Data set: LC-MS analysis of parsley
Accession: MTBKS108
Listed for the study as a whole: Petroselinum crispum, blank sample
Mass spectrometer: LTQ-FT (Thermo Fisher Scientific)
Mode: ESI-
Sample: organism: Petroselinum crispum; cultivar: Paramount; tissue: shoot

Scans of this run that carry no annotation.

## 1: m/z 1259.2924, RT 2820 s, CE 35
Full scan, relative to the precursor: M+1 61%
- 593.381=74
- 604.913=57
- 621.316=41
- 622.406=50
- 714.346=72
- 758.352=100
- 994.526=41
- 1054.204=57
- 1066.975=50
- 1083.481=73
- 1084.462=71
- 1107.964=72
- 1126.230=29
- 1216.840=32
- 1242.452=72

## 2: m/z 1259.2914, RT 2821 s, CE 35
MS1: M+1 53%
- 559.331=62
- 621.346=60
- 771.216=100
- 826.641=94
- 867.377=74
- 1108.827=39
- 1171.757=65
- 1214.385=68
- 1240.271=83
- 1241.449=48

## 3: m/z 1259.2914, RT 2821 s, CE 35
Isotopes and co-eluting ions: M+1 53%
- 594.348=54
- 685.420=38
- 764.563=38
- 789.921=100
- 1050.447=42
- 1084.341=69
- 1168.913=82
- 1216.314=78

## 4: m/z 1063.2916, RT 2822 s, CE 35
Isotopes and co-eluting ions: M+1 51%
- 527.158=21
- 561.225=33
- 649.358=21
- 746.141=9
- 769.057=83
- 846.890=29
- 875.658=52
- 887.087=100
- 943.145=25
- 962.409=26
- 1019.364=16
- 1045.255=32

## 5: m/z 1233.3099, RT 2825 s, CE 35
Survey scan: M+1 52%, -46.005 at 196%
- 577.393=100
- 771.506=35
- 1056.614=49
- 1100.810=67
- 1189.416=53
- 1214.027=95
- 1214.897=68

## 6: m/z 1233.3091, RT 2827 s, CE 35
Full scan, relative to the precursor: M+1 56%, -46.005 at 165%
- 638.987=37
- 669.365=37
- 714.639=56
- 753.263=81
- 891.427=100
- 933.225=60
- 1011.427=29
- 1171.324=62
- 1212.835=71

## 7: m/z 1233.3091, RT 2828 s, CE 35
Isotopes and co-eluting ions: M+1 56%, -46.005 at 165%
- 639.820=34
- 708.619=32
- 934.065=48
- 1068.241=100

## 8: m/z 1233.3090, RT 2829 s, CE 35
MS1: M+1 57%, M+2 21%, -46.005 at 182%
- 740.545=44
- 1212.817=100
- 1214.213=47

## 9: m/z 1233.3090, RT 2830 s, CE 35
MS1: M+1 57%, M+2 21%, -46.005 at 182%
- 934.295=100
- 1216.102=87

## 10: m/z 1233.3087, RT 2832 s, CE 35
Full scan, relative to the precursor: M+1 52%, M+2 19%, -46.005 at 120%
- 471.260=100
- 640.098=41
- 1143.760=51

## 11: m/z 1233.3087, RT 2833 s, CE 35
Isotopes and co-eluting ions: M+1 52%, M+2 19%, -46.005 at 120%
- 391.106=34
- 835.442=100
- 1200.755=40

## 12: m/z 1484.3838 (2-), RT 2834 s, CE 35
- 1255.092=94
- 1321.231=100

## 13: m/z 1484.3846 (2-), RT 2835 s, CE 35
- 1485.627=100

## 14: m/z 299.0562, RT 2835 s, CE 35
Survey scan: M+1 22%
- 284.077=100

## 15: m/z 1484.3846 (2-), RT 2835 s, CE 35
- 1485.003=100

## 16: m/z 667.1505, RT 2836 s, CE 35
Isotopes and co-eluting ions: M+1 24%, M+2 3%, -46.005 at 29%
- 287.036=3
- 293.231=2
- 299.212=2
- 301.113=6
- 311.270=2
- 329.310=3
- 389.065=2
- 445.259=3
- 455.471=3
- 471.471=5
- 472.509=2
- 487.364=6
- 489.242=24
- 490.354=68
- 491.272=100
- 498.882=2
- 502.467=4
- 503.443=4
- 504.417=3
- 505.415=7
- 508.420=9
- 522.749=3
- 529.308=3
- 586.537=5
- 591.581=2
- 604.349=5
- 605.442=8
- 606.375=2
- 607.349=5
- 623.145=19
- 630.199=7
- 631.506=4
- 635.455=2
- 648.354=44
- 649.429=19

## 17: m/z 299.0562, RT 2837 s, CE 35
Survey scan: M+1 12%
- 284.095=100

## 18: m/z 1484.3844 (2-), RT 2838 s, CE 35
- 625.302=100
- 1466.305=41

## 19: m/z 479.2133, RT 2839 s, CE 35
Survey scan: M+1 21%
- 156.924=11
- 161.022=19
- 171.034=5
- 175.038=30
- 200.929=3
- 299.269=3
- 303.286=87
- 314.058=3
- 317.252=55
- 335.111=3
- 341.273=2
- 343.293=2
- 347.370=10
- 361.333=12
- 373.403=2
- 393.102=3
- 399.356=16
- 417.210=18
- 419.329=81
- 435.319=8
- 443.293=6
- 461.243=100

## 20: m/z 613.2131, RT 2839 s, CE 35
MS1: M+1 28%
- 179.115=3
- 199.129=55
- 240.961=6
- 264.936=2
- 275.228=2
- 301.212=5
- 340.889=3
- 373.145=7
- 403.127=3
- 404.343=3
- 413.081=100
- 413.688=2
- 431.145=69
- 433.161=4
- 475.237=94
- 478.127=2
- 510.708=3
- 553.082=3
- 569.232=2
- 585.343=3
- 594.968=8

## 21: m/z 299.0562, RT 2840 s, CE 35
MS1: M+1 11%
- 284.118=100

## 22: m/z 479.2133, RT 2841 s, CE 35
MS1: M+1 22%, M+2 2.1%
- 150.925=2
- 157.032=15
- 159.089=4
- 160.956=27
- 174.977=37
- 201.087=3
- 283.198=2
- 299.366=3
- 303.246=79
- 314.114=4
- 315.146=2
- 315.951=6
- 317.228=27
- 335.190=4
- 343.167=2
- 346.906=5
- 361.370=12
- 368.306=2
- 373.319=6
- 395.004=2
- 399.110=8
- 401.171=2
- 417.296=16
- 419.296=80
- 433.108=3
- 435.215=5
- 443.208=10
- 461.296=100

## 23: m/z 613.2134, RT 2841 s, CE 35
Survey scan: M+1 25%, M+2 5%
- 199.080=54
- 241.105=4
- 275.091=3
- 299.088=2
- 373.199=3
- 413.237=100
- 431.246=55
- 457.142=2
- 475.328=79
- 569.197=5
- 595.387=6

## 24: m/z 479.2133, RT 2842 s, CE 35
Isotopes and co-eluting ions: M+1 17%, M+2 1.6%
- 139.140=2
- 143.043=4
- 150.993=2
- 157.039=8
- 160.970=18
- 172.966=3
- 175.010=26
- 193.052=2
- 275.173=3
- 285.057=3
- 299.290=7
- 303.263=69
- 315.181=3
- 316.078=5
- 317.219=26
- 335.148=2
- 337.209=2
- 343.250=2
- 346.211=4
- 347.267=9
- 357.750=3
- 358.927=2
- 361.370=7
- 373.322=7
- 399.081=7
- 403.056=5
- 417.158=17
- 419.284=75
- 435.162=3
- 443.280=8
- 450.298=3
- 461.310=100

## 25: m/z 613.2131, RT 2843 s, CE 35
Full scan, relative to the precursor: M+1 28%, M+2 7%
- 199.146=53
- 241.141=4
- 275.164=5
- 331.070=2
- 373.269=5
- 413.132=100
- 417.105=3
- 431.234=57
- 457.116=2
- 475.257=80
- 569.164=3
- 594.236=3
- 595.258=4

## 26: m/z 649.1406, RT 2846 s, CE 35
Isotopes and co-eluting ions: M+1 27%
- 605.158=100
- 631.401=2

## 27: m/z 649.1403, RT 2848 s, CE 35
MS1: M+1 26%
- 605.096=100

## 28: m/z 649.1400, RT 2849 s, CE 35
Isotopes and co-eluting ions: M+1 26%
- 605.099=100

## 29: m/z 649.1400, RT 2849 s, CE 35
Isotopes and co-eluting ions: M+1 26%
- 241.264=4
- 300.221=4
- 315.057=11
- 339.971=2
- 357.029=4
- 415.286=3
- 458.305=2
- 466.492=5
- 469.885=5
- 470.680=4
- 471.895=3
- 473.509=11
- 474.390=4
- 475.505=6
- 488.541=3
- 510.340=2
- 517.163=4
- 517.946=6
- 544.993=3
- 546.168=2
- 554.486=3
- 556.076=5
- 570.299=11
- 576.215=4
- 578.402=4
- 587.289=2
- 589.328=3
- 590.732=4
- 605.334=21
- 606.221=100
- 608.032=3
- 609.112=9
- 621.119=4
- 631.274=20
- 632.394=23
- 636.293=8

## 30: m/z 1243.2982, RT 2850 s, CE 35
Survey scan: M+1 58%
- 428.234=62
- 611.358=48
- 646.113=62
- 648.127=55
- 919.314=62
- 931.394=89
- 1067.019=45
- 1221.055=100

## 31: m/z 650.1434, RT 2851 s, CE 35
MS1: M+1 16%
- 377.458=2
- 437.111=2
- 474.265=2
- 487.430=2
- 572.517=2
- 588.493=2
- 605.575=11
- 606.286=100
- 609.238=7
- 614.254=3
- 632.040=6
- 632.732=7

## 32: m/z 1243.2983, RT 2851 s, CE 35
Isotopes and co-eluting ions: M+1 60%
- 500.922=34
- 725.411=21
- 729.143=29
- 792.874=22
- 875.328=100
- 930.990=53
- 952.223=46
- 1081.137=57
- 1155.680=25
- 1201.343=35
- 1225.232=23

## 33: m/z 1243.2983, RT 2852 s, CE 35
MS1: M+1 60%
- 602.182=43
- 738.072=33
- 755.291=22
- 864.295=41
- 932.216=78
- 1158.590=51
- 1184.348=18
- 1200.213=100
- 1211.677=57

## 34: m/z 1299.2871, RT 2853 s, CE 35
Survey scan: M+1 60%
- 1279.956=27
- 1281.576=100

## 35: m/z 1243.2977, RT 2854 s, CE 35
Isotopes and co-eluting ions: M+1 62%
- 736.167=18
- 885.701=100
- 931.284=23
- 933.418=62
- 1051.528=15
- 1067.220=36
- 1137.957=64
- 1157.180=52
- 1200.103=19

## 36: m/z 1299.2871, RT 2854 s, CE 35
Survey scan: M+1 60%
- 545.225=48
- 563.369=10
- 564.691=4
- 605.145=100
- 648.828=27
- 1121.475=2
- 1122.724=4
- 1138.307=3
- 1236.385=4
- 1281.349=4
- 1282.768=5
- 1299.273=11

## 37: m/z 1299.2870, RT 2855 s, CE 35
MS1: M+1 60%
- 648.461=52
- 1188.280=50
- 1212.667=44
- 1281.067=100

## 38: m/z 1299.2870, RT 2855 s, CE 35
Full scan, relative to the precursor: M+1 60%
- 445.288=2
- 527.094=4
- 545.224=43
- 592.609=3
- 605.223=100
- 606.169=11
- 633.156=3
- 648.551=30
- 649.262=7
- 679.115=3
- 712.947=2
- 905.079=2
- 966.208=4
- 1047.660=6
- 1093.420=2
- 1122.987=13
- 1196.270=3
- 1238.347=5
- 1258.092=2
- 1266.672=3
- 1268.544=5
- 1269.986=3
- 1282.542=10

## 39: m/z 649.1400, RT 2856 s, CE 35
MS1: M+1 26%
- 300.138=3
- 315.207=8
- 519.237=3
- 591.215=3
- 605.142=5
- 606.340=10
- 607.263=100
- 609.250=6
- 633.317=2
- 636.210=4

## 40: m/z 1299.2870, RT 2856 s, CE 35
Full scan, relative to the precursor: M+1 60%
- 538.251=34
- 636.550=26
- 667.210=28
- 819.430=49
- 965.057=46
- 1138.954=42
- 1214.785=28
- 1251.503=60
- 1268.265=100
- 1269.320=35
